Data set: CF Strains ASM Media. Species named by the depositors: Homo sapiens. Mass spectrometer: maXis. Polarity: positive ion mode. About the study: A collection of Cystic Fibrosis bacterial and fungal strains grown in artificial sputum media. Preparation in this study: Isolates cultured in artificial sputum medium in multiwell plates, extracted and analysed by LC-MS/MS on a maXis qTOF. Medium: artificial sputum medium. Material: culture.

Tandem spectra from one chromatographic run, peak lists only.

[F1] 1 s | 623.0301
strong (>30%): 351.955 393.968 415.991 475.990 477.991 540.007 623.032
medium (5-30%): 102.039 174.085 206.977 227.993 248.920 251.924 261.777 269.937 270.936 289.939 292.920 310.999 332.936 333.944 365.975 402.918 413.981 520.009 539.804 558.022 559.015

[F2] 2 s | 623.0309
strong (>30%): 455.985 477.991 540.008 558.014 623.031
medium (5-30%): 86.984 125.994 131.014 185.954 186.961 229.922 230.923 271.935 287.953 288.926 289.943 308.952 309.951 330.957 331.948 349.955 351.960 353.954 354.933 393.972 475.994 478.989 541.008

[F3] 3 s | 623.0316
strong (>30%): 475.995 477.987 540.005 558.012 623.031
medium (5-30%): 102.996 158.031 208.967 209.971 226.977 268.983 287.953 289.946 299.902 320.969 329.952 331.945 333.946 351.966 373.969 375.957 391.960 393.969 394.010 413.978 415.976 455.989 457.976

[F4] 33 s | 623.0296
strong (>30%): 540.007 558.015 623.031
medium (5-30%): 194.081 206.969 214.995 246.926 274.929 289.942 292.925 314.964 331.956 351.965 368.260 393.970 411.987 413.979 415.974 455.991 457.980 475.997 477.991 478.978 493.994 539.139 541.007 541.107 542.009

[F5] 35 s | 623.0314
strong (>30%): 477.985 540.006 558.010 623.032
medium (5-30%): 123.998 130.973 186.970 245.928 247.930 270.001 285.949 292.937 302.196 309.955 332.943 333.947 351.959 393.969 413.978 415.978 455.982 457.986 475.992 478.988 481.067 541.004 542.011 560.032

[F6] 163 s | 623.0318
strong (>30%): 477.988 540.005 558.013 623.031
medium (5-30%): 127.996 183.984 185.949 188.007 250.916 274.933 287.946 288.929 289.939 290.927 291.925 292.921 299.885 331.001 390.424 393.973 409.441 413.977 415.975 455.989 475.994 529.248 541.011 559.022

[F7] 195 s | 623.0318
strong (>30%): 477.994 540.003 558.024 623.031
medium (5-30%): 117.063 200.109 207.945 227.085 227.930 269.939 289.955 309.951 328.090 329.974 331.951 371.965 373.957 387.135 414.969 455.988 457.979 475.998 477.008 478.970 479.016 480.322 559.019 597.275

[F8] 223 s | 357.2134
strong (>30%): 216.125 261.021 262.028 273.089 355.068
medium (5-30%): 109.029 120.080 123.114 143.093 152.999 155.002 197.065 198.132 202.108 209.076 232.087 240.130 242.146 244.015 257.096 264.073 271.073 275.127 282.078 285.057 293.046 309.136 323.096

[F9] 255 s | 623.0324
strong (>30%): 393.969 475.994 477.989 540.003 558.020 623.033
medium (5-30%): 150.067 174.880 197.994 226.974 245.937 247.943 249.991 269.949 289.946 331.956 338.193 339.016 351.956 353.949 371.982 391.985 413.992 437.986 455.989 457.991 541.020 594.059

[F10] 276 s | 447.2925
strong (>30%): 447.290
medium (5-30%): 112.114 131.084 145.102 151.077 164.929 173.090 178.089 179.072 183.065 188.918 202.111 214.978 217.082 232.182 233.790 245.152 248.177 250.805 259.083 274.883 291.093 318.914 321.212 331.207 338.986 380.216 412.168

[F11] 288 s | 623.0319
strong (>30%): 475.996 477.991 540.008 623.031
medium (5-30%): 183.143 204.131 226.116 236.170 245.925 247.937 290.006 296.128 323.074 348.915 372.957 376.829 381.788 393.967 413.978 433.984 456.000 478.055 478.980 497.991 540.184 541.017 558.021 604.971

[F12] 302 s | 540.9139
strong (>30%): 200.957 210.066 352.948 354.946 379.030 381.032 540.915
medium (5-30%): 123.121 133.083 135.083 154.999 181.062 181.986 182.074 226.068 353.953 355.950 374.178 374.828 377.171 382.036 434.953 443.046 444.924 459.949 480.518 520.236 538.920

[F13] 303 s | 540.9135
strong (>30%): 352.948 354.946 379.031 381.031 540.914
medium (5-30%): 121.030 149.027 153.003 181.064 200.958 202.953 210.067 274.031 275.031 333.098 353.951 355.949 356.946 380.038 381.076 382.034 442.929 444.924 446.923 459.948 460.950 538.913
weak (<5%): 352.880

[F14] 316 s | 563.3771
strong (>30%): 563.377
medium (5-30%): 107.971 129.101 129.883 130.067 273.235 281.071 285.161 288.900 292.904 293.111 333.040 353.071 360.215 383.114 383.172 394.275 394.915 395.847 398.903 411.999 414.869 415.148 431.020 489.071 541.080 554.549 557.948

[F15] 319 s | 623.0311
strong (>30%): 415.970 540.007 623.027
medium (5-30%): 111.041 125.980 135.030 177.991 242.905 260.089 265.072 329.954 331.953 371.978 372.968 387.210 393.971 416.960 455.999 474.870 475.990 478.988 499.038 540.098 541.002 558.020 570.247 594.422 621.387

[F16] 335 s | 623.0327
strong (>30%): 477.984 540.004 621.420 623.030
medium (5-30%): 125.991 183.959 198.966 227.992 246.961 269.002 331.946 333.947 336.944 337.203 355.012 391.973 393.973 413.967 415.974 418.765 421.197 431.024 433.984 434.117 455.985 475.997 558.020 621.507

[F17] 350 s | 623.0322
strong (>30%): 282.274 393.973 455.990 475.993 477.988 540.007 558.026 602.012 623.035
medium (5-30%): 99.998 110.073 200.191 224.984 238.092 274.109 291.097 292.924 316.194 331.949 349.969 350.937 353.956 480.017 494.015 513.233 543.028 620.409 621.397

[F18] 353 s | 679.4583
strong (>30%): 679.461
medium (5-30%): 117.091 119.098 120.085 151.006 167.019 174.933 184.175 197.078 228.123 237.057 307.116 340.904 363.205 410.246 417.241 460.854 489.180 495.753 511.276 520.450 527.909 530.786 553.057 555.439 618.976 664.456 675.203

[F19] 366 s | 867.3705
strong (>30%): 453.167 454.171
medium (5-30%): 437.190 455.167
weak (<5%): 118.837 173.802 245.074 321.030 328.946 347.119 350.208 365.094 370.871 437.340 438.196 451.813 452.108 457.144 522.810 598.228 647.026 659.984 700.981 716.998 740.020 743.127 775.072 831.072

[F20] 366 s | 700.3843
strong (>30%): 286.180
medium (5-30%): 287.183 288.179 437.197 438.204 439.192
weak (<5%): 164.929 184.075 239.788 286.112 288.248 353.138 417.090 432.403 437.116 453.153 453.322 490.923 512.107 514.142 515.103 529.133 530.126 569.071 573.117 587.512 664.071 691.655

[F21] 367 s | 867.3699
strong (>30%): 453.167 454.169
medium (5-30%): 115.037 151.011 177.024 212.995 222.988 312.107 315.000 362.894 437.187 438.201 438.505 438.880 449.296 455.171 456.162 473.182 486.327 552.150 606.556 612.052 645.010 709.168 767.377 828.052 851.073 863.926

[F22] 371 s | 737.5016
strong (>30%): 437.193 438.195 737.500
medium (5-30%): 102.070 164.029 175.130 247.073 277.132 302.216 320.177 339.297 349.984 361.165 400.973 404.144 412.160 434.124 437.972 444.230 447.282 524.716 529.005 530.813 572.151 590.995 618.125 644.017 645.010

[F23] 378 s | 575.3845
strong (>30%): 288.196
medium (5-30%): 75.954 80.947 98.989 104.106 130.998 173.079 188.937 192.967 198.986 228.144 268.097 277.182 280.152 281.234 289.199 291.192 313.264 314.295 339.928 362.280 366.965 370.948 383.172 411.156 448.220 482.822 487.042

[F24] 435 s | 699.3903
strong (>30%): 184.073 315.103 699.392
medium (5-30%): 125.005 127.040 153.129 165.054 169.044 211.131 304.130 316.109 333.113 357.200 358.168 407.275 408.280 409.190 482.969 503.241 504.256 512.021 537.206 553.337 555.346 644.010 655.024 694.014 696.708

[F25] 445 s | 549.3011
strong (>30%): 379.172 380.175
medium (5-30%): 104.109 104.992 116.992 135.005 146.982 149.016 199.095 204.065 215.099 217.190 220.206 223.172 233.116 341.303 342.311 356.159 367.251 382.182 401.252 453.111 465.113 487.281 488.280 489.264 547.336 549.299

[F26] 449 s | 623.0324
strong (>30%): 455.980 540.004 623.031
medium (5-30%): 103.010 122.000 149.039 161.059 228.910 247.042 255.204 260.185 274.929 319.221 326.237 329.975 346.254 351.961 373.056 393.975 415.971 420.312 475.991 487.283 541.011 558.024 559.015 620.443 621.437

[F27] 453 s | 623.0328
strong (>30%): 323.256
medium (5-30%): 319.223 324.261 623.033
weak (<5%): 74.055 129.112 193.088 311.965 320.225 323.110 323.681 325.255 331.951 341.318 342.311 351.955 352.294 393.976 406.233 415.970 455.988 475.991 477.990 524.939 540.014 541.013 558.030 559.009

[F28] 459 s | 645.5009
strong (>30%): 345.239
medium (5-30%): 89.061 111.047 129.088 131.071 158.009 164.919 178.118 181.163 185.077 221.181 243.227 264.266 297.789 311.900 321.233 324.245 325.143 340.295 345.171 346.047 346.244 398.335 406.305 441.362 528.233 571.163 587.136

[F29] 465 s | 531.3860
strong (>30%): 531.383
medium (5-30%): 126.056 135.114 147.116 153.137 188.017 191.033 202.091 222.899 239.154 242.276 260.159 276.216 289.099 295.047 321.233 343.124 437.307 444.138 444.956 445.128 469.337 473.303 475.247 500.358 501.189 529.321
weak (<5%): 528.247

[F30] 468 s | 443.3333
strong (>30%): 443.333
medium (5-30%): 123.121 185.204 203.050 225.005 265.930 283.264 284.259 311.289 327.071 340.316 341.323 347.109 355.229 372.208 381.341 405.777 413.202
weak (<5%): 154.970

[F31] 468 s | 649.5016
strong (>30%): 321.240
medium (5-30%): 151.077 155.066 184.074 245.159 252.266 253.280 264.186 264.274 300.905 322.245 323.242 324.262 324.394 335.198 343.226 349.270 350.305 351.248 351.310 352.256 363.171 371.178 379.341 486.288 549.487 550.391 647.328

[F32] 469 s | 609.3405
strong (>30%): 609.337
medium (5-30%): 121.106 175.096 179.096 179.136 183.116 184.073 208.103 222.116 285.850 311.124 321.194 321.240 351.254 371.170 379.155 421.266 467.363 468.382 490.390 529.403 600.544 600.613 604.946 605.080 607.438 607.565
weak (<5%): 209.059

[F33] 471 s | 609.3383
strong (>30%): 609.337
medium (5-30%): 86.098 109.099 123.887 146.031 184.073 245.068 248.807 284.178 303.191 307.223 311.262 321.236 341.300 343.221 344.893 351.242 359.283 368.257 402.013 467.372 475.923 496.966 569.335 576.085 589.363 590.357 607.316

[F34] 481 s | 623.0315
strong (>30%): 477.981 540.004 623.028
medium (5-30%): 87.995 164.934 169.794 233.073 246.080 260.072 264.272 267.185 269.273 282.280 319.258 331.951 338.920 347.256 351.969 353.945 389.105 393.972 411.998 415.969 475.993 540.441 541.014 558.010 558.079

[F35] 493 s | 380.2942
strong (>30%): 380.292
medium (5-30%): 101.058 127.087 133.081 147.116 159.069 172.078 174.100 184.074 186.090 198.089 203.067 207.172 212.109 214.128 215.124 228.134 242.152 264.265 265.030 265.263 268.167 282.181 310.220 324.236 338.383 340.148 374.686

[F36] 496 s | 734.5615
strong (>30%): 184.075
medium (5-30%): 96.962 120.971 129.105 135.083 142.158 169.070 185.042 185.077 219.204 225.035 242.285 333.199 343.231 367.323 374.728 400.277 407.281 438.343 459.962 477.355 485.279 515.369 591.538 592.533 634.590 731.436 732.458

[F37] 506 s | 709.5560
strong (>30%): 353.266 354.271 379.281
medium (5-30%): 127.150 184.108 226.896 255.229 259.134 270.125 282.275 332.300 349.276 351.244 353.315 355.268 378.295 380.285 382.219 429.288 442.176 480.230 490.223 572.613 579.924 706.450 706.640 707.370 707.528

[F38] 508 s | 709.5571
strong (>30%): 184.072 353.266 379.283
medium (5-30%): 86.100 153.137 203.228 205.163 226.950 233.219 249.108 263.117 274.267 280.774 293.067 319.280 322.663 351.244 352.003 354.268 354.307 355.283 373.263 380.287 381.333 432.325 541.140 551.314 707.338

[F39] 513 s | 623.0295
strong (>30%): 264.266 331.957 477.994 540.005 623.032
medium (5-30%): 103.010 139.030 171.131 184.078 194.034 204.980 252.265 265.271 268.132 289.996 295.105 327.977 353.957 368.345 373.965 379.325 393.975 455.984 475.988 541.002 558.007 562.413 621.421

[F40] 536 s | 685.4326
strong (>30%): 685.432
medium (5-30%): 138.052 177.127 182.928 184.073 237.217 250.258 250.994 301.216 303.132 333.210 343.223 429.835 430.668 441.218 458.296 547.468 549.513 553.416 570.407 589.300 599.015 625.356 683.463
weak (<5%): 221.228 238.230 476.373 543.440

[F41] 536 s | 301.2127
strong (>30%): 175.063
medium (5-30%): 98.071 104.053 113.063 118.067 129.032 134.062 135.116 146.062 151.150 157.065 161.117 173.045 175.198 186.054 188.070 191.055 198.826 200.069 202.085 202.116 207.055 213.082 228.101 230.120 258.245 265.272 275.258

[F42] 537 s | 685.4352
strong (>30%): 685.436
medium (5-30%): 149.100 165.164 184.074 186.918 216.177 217.084 230.156 245.140 264.279 280.261 291.211 314.266 341.241 359.215 435.011 473.268 481.280 496.259 521.379 547.470 548.471 549.495 571.381 578.268 609.378 628.263 665.444

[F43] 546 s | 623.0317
strong (>30%): 264.270 265.272 289.947 413.971 455.993 477.986 540.007 623.033
medium (5-30%): 82.067 156.093 181.951 184.118 185.952 191.955 251.915 265.146 266.297 343.176 361.260 367.975 393.964 395.879 415.981 478.977 479.010 511.972 529.733 558.024

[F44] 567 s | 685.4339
strong (>30%): 685.433
medium (5-30%): 87.049 124.086 132.971 135.118 146.909 161.082 177.111 184.075 191.173 217.076 217.108 242.845 268.090 279.227 285.255 290.198 329.177 400.420 484.146 530.391 547.473 591.541 624.944 648.305 682.193 682.583 683.497

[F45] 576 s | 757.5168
strong (>30%): 184.075
medium (5-30%): 117.093 157.103 157.989 175.132 176.134 183.932 185.080 186.124 195.124 215.146 233.177 233.817 244.164 300.202 354.267 405.344 423.329 424.318 441.245 447.307 551.230 592.514 617.535 697.465 751.115 753.547 757.509

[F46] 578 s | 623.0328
strong (>30%): 264.266 282.278 393.969 475.996 477.990 540.002 558.011 623.029
medium (5-30%): 128.147 265.269 269.939 277.106 285.339 290.927 295.283 311.944 312.964 331.958 415.973 429.287 455.989 478.059 541.009 620.369 620.416 621.387 621.432 621.488

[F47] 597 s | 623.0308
strong (>30%): 264.266 475.991 477.987 540.011 558.015 623.031
medium (5-30%): 121.102 252.267 253.275 265.272 280.271 282.282 283.286 311.951 314.944 333.388 340.357 351.966 362.300 393.965 394.971 413.990 416.960 455.985 458.973 541.009 604.599 620.901

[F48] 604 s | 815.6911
strong (>30%): 184.075 264.268
medium (5-30%): 117.095 158.123 173.972 186.079 186.122 197.081 208.005 208.146 264.298 265.269 309.223 352.350 368.295 389.254 564.994 604.601 616.600 617.610 618.616 619.381 634.613 635.608 698.593 756.544 796.647 815.699

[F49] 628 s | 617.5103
strong (>30%): 97.066 130.173 167.111 168.004 184.891 192.150 254.924 272.938 276.229 277.287 291.225 292.920 301.252 309.331 311.938 327.340 331.974 391.969 414.989 429.292 477.989 540.004 546.907 574.360 583.020 615.400 615.438 617.505

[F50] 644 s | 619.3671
strong (>30%): 264.268 540.005 619.365
medium (5-30%): 118.098 135.118 140.068 158.967 173.085 188.007 244.938 252.932 265.273 289.945 358.365 362.301 382.736 392.044 393.967 415.965 429.153 456.027 475.993 476.987 478.002 594.389 608.904 616.516 617.503

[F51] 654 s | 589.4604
strong (>30%): 587.549
medium (5-30%): 87.047 100.914 105.005 115.967 118.093 137.059 139.077 157.123 180.103 203.061 208.967 255.172 256.256 269.002 310.310 311.188 313.204 327.339 345.211 389.207 420.031 473.420 545.324 546.411 565.292 569.563 573.627
